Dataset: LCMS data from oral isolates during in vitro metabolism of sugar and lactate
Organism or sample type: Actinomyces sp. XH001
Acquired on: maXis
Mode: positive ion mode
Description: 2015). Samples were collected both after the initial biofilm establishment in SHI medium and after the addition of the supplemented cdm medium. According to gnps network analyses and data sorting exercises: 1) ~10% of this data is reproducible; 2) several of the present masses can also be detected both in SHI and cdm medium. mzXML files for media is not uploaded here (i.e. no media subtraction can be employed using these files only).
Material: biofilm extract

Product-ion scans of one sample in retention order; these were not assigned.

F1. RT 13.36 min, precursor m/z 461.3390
strong (>30%): 461.339 150.126
medium (5-30%): 459.467 459.319 458.375 458.320 439.316 423.321 418.409 418.316 403.243 393.200 336.918 299.994 264.267 226.961 200.956 189.048 158.965 150.040 148.106 135.103

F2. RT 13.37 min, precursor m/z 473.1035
strong (>30%): 473.103 471.106 172.115 116.053
medium (5-30%): 471.326 471.252 470.383 454.334 430.323 407.288 369.235 208.134 200.950 173.120 169.026 166.087 150.127 131.056 129.987 123.117 120.082 119.050

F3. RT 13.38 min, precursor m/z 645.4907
strong (>30%): 645.490 150.129
medium (5-30%): 643.441 642.612 642.532 642.418 614.403 495.000 461.352 447.900 378.214 336.312 330.245 264.019 256.270 217.103 200.201 189.046 173.080 163.109
weak (<5%): 340.373 334.299

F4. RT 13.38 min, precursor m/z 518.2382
strong (>30%): 518.234 516.456 479.348 479.288 478.336 477.332 475.316 319.259 270.313 268.032 252.869 226.945 204.090 158.004 150.124 122.098
medium (5-30%): 515.532 515.388 459.370 348.234 321.151 267.246

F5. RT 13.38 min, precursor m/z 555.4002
strong (>30%): 555.400
medium (5-30%): 553.439 553.387 553.345 552.965 552.674 552.641 552.544 552.436 513.407 513.318 506.570 383.284 335.313 334.308 266.284 262.137 256.273 244.077 227.116 158.968 150.125

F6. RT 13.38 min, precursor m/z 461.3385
strong (>30%): 461.336 459.328
medium (5-30%): 458.458 458.351 445.324 418.399 399.368 396.420 394.345 311.309 311.211 301.181 265.966 260.943 242.279 226.953 206.109 177.163 150.126 141.959 135.115 105.070

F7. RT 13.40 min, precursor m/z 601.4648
strong (>30%): 601.465
medium (5-30%): 599.331 560.493 407.156 284.297 238.047 236.058 172.115 150.125
weak (<5%): 598.655 562.554 560.460 559.380 510.550 443.144 440.141 352.910 342.228 237.063 216.927 192.914 151.131

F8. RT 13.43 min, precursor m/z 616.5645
strong (>30%): 616.562 150.125
medium (5-30%): 614.560 614.445 577.569 558.464 548.393 434.842 421.390 372.296 369.368 349.162 332.305 322.232 310.309 219.175 217.100 184.888 173.079 151.134 136.110 123.121

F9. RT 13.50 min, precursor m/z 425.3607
strong (>30%): 425.359
medium (5-30%): 423.358 172.114 153.125
weak (<5%): 423.316 423.202 422.375 408.322 382.145 355.299 353.321 323.258 309.226 256.222 202.990 201.156 185.890 184.890 173.117 137.074 116.049 107.081

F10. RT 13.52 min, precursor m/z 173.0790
strong (>30%): 173.078
medium (5-30%): 160.097 159.090 155.060 147.093 135.110
weak (<5%): 162.167 145.080

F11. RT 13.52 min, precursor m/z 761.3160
strong (>30%): 761.313 758.557 439.125 200.949 185.073 184.075 172.115
medium (5-30%): 759.575 757.547 728.457 716.411 471.099 441.137 412.111 401.960 356.057 264.235 185.988 174.114 150.128 140.144 116.053

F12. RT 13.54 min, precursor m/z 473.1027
strong (>30%): 473.102 471.104 172.114
medium (5-30%): 471.363 471.327 470.464 470.379 286.033 200.948 116.052
weak (<5%): 288.025 270.028 268.043 186.977 173.123 150.126
